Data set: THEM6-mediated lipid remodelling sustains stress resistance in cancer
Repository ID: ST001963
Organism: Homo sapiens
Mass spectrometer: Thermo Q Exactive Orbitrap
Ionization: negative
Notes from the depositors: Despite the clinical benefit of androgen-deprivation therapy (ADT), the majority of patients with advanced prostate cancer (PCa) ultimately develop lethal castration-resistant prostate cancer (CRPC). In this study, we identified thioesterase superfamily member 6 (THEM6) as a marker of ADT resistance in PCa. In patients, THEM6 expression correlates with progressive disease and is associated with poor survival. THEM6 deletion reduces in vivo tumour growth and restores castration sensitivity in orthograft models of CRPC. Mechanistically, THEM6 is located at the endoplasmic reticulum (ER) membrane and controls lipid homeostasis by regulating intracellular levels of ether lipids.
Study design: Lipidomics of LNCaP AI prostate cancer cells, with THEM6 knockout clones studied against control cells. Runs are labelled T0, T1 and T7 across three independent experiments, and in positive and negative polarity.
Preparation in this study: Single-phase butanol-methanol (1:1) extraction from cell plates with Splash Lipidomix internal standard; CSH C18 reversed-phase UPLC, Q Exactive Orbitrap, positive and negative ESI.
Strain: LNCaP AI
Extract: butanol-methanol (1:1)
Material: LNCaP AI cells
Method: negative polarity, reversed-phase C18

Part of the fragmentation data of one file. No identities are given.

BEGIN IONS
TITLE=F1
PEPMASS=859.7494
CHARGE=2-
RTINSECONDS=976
1323.1982 19
1216.8466 20
936.6829 65
838.7067 76
740.7358 26
729.4163 18
722.7138 25
704.7067 19
382.6541 15
348.1205 14
332.5931 14
328.9728 14
271.0157 11
261.4767 12
227.8135 14
194.9467 100
176.9362 60
165.2442 11
142.0131 11
END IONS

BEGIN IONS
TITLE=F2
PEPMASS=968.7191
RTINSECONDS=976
805.0632 29
576.8088 49
484.5613 23
479.4915 23
460.8157 30
393.4636 22
357.0944 25
194.9468 100
189.8763 21
176.9364 34
133.1325 21
96.9694 38
85.9752 24
END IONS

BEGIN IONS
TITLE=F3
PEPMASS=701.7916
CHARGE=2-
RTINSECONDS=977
718.7485 80
620.7708 13
602.7598 19
584.7488 22
469.7597 11
392.6273 11
250.0644 10
194.9464 100
176.9359 68
159.8153 11
109.9655 11
96.9696 59
END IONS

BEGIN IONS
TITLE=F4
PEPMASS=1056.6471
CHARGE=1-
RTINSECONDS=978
994.1868 100
877.1616 75
708.6766 77
526.9272 65
323.7712 62
127.1351 62
114.1407 61
96.9699 64
END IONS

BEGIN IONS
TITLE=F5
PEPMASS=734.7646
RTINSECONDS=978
472.9054 10
436.2318 11
309.6707 10
303.7825 12
248.8661 13
226.1766 11
216.9286 15
198.9183 20
194.9470 37
176.9363 22
96.9695 100
85.0178 11
78.9588 11
END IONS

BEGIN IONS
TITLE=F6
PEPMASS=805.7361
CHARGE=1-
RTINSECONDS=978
735.1928 22
574.0121 20
352.9261 18
227.2061 18
218.8787 19
216.9279 28
198.9181 35
96.9697 100
78.9589 21
END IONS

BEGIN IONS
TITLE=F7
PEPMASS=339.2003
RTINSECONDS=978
339.2003 100
302.8712 5
218.9337 3
200.9227 5
198.9176 3
163.1137 3
155.8277 2
98.9739 3
96.9695 5
78.9585 3
65.9501 2
END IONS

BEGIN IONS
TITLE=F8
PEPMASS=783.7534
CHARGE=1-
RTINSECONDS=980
470.4921 15
449.9071 14
244.7343 13
223.1090 15
216.9296 21
198.9189 17
194.9460 25
176.9356 33
96.9698 100
78.9591 24
64.0246 11
END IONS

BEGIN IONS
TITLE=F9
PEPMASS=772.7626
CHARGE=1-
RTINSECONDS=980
717.0244 8
576.8042 23
522.7714 13
478.8303 60
460.8183 69
442.8075 100
424.7978 44
318.8783 8
216.9316 9
194.9463 36
176.9361 32
151.9474 6
96.9694 48
78.9589 13
65.0161 5
58.9362 5
END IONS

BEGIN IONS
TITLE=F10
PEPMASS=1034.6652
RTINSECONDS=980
994.8861 89
909.7213 100
858.1140 81
624.9995 93
561.1932 82
544.1294 97
539.3836 70
438.8219 74
311.7498 73
197.7914 89
157.9242 70
74.9606 75
END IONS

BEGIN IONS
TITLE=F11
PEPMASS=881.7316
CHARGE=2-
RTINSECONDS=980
1592.7151 28
1525.8557 30
1078.6511 33
980.6492 100
962.6345 40
643.4120 24
531.0201 29
510.5305 24
336.2014 21
262.5836 19
216.9282 34
198.9174 28
194.9466 50
176.9357 88
157.9832 15
147.8012 16
END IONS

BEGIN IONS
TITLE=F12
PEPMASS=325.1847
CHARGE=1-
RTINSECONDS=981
325.1848 100
278.8982 1
224.7462 1
183.0131 1
102.0220 1
60.0531 1
END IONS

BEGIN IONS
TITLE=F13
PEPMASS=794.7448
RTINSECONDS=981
598.7858 23
580.7797 69
562.7676 52
544.7576 100
526.7458 79
500.8063 17
464.7893 68
388.1146 14
279.3098 14
216.9285 27
198.9181 25
176.9360 24
96.9699 98
90.9701 15
78.9586 19
END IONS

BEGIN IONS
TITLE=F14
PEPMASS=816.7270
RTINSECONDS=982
602.7577 31
584.7510 47
566.7352 41
238.2272 26
216.9268 31
198.9187 35
153.9028 22
106.9587 20
96.9695 100
85.0138 19
78.9588 42
END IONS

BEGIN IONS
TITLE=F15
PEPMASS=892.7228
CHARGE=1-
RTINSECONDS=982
688.3895 18
598.7883 78
583.1020 19
580.7780 33
562.7668 25
544.7546 82
216.9297 20
194.9466 27
176.9361 27
110.0465 16
96.9697 100
66.0142 13
END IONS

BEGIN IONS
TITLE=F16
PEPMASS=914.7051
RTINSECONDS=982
682.7367 22
628.6937 23
620.7706 28
602.7595 60
584.7492 77
566.7386 100
403.8675 17
334.9875 17
198.9188 16
194.9470 23
177.9615 17
96.9696 89
81.9089 16
END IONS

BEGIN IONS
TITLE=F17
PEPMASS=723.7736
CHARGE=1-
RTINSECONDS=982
278.8624 10
216.9288 17
204.7739 11
198.9183 13
194.9473 55
176.9358 64
96.9697 100
78.9589 21
64.9292 8
63.0475 9
END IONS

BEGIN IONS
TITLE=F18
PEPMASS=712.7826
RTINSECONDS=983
549.7548 13
487.4663 12
216.9295 19
194.9468 79
176.9362 58
149.8359 12
96.9697 100
78.9587 18
56.9703 11
56.9439 10
END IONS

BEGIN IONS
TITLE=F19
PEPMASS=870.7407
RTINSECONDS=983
708.7938 24
576.8080 94
544.2247 25
478.8310 100
460.8188 83
442.8058 80
412.2973 22
194.9466 42
176.9364 44
111.9178 22
102.8654 23
96.9695 48
END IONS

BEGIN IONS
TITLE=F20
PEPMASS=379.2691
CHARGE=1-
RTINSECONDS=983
372.8987 100
367.0357 79
319.7596 88
139.0067 96
102.9850 68
56.0345 65
END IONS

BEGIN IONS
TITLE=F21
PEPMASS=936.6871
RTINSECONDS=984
726.3488 54
704.7131 54
686.7014 74
668.6932 96
650.6819 66
588.7183 72
538.7236 54
337.0425 50
187.8793 44
96.9695 100
86.9867 40
END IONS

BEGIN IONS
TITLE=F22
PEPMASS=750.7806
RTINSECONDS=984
456.8465 100
438.8365 35
420.8241 62
402.8163 14
352.8769 7
318.8783 11
236.2521 7
216.9288 17
198.9177 9
194.9466 29
176.9357 29
96.9694 45
87.9037 7
78.9589 7
END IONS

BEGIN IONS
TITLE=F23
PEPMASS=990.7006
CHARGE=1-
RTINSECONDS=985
696.7681 23
598.7855 100
427.9868 20
96.9694 32
END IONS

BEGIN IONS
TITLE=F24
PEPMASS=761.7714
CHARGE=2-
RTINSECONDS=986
838.7103 60
722.7159 26
704.7097 19
512.7716 14
416.7868 14
243.3524 12
216.9280 19
194.9470 100
185.3216 12
176.9363 80
131.0128 12
END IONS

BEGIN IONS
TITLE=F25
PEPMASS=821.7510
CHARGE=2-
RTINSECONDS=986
958.6727 88
903.1932 24
860.6918 71
824.6559 29
806.6536 20
654.3597 19
637.5275 19
545.7242 25
292.1466 15
221.3950 13
216.9294 15
194.9465 100
176.9360 41
162.0806 12
126.8892 11
END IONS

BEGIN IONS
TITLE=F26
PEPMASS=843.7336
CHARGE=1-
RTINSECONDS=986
646.4395 53
252.7296 49
221.1120 48
216.9276 84
194.9474 53
176.9368 80
96.9695 100
END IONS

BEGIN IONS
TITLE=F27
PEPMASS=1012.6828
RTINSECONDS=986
846.4411 73
620.7736 62
584.7480 86
566.7390 67
516.8699 62
386.3507 68
260.3159 59
235.0884 57
108.9983 58
96.9698 100
93.0587 53
END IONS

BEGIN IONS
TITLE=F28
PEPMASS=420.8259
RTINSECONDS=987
205.4953 31
142.0622 24
128.9353 24
93.5405 23
91.1802 28
80.9650 100
73.7680 22
66.3688 22
63.7075 21
53.5160 19
END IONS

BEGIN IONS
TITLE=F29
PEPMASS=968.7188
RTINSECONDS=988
964.5411 63
912.1887 65
744.9915 57
576.8076 94
460.8193 100
276.9554 50
194.9465 92
176.9362 77
111.0939 45
96.9698 86
END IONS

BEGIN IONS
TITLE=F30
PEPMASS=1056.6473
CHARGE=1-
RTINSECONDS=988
996.0604 100
841.6319 82
691.9871 83
552.4037 72
482.7168 95
448.4887 80
424.0881 77
342.8866 70
310.0026 62
272.2343 73
235.0993 68
230.1622 75
125.8972 64
96.9695 79
92.9129 63
END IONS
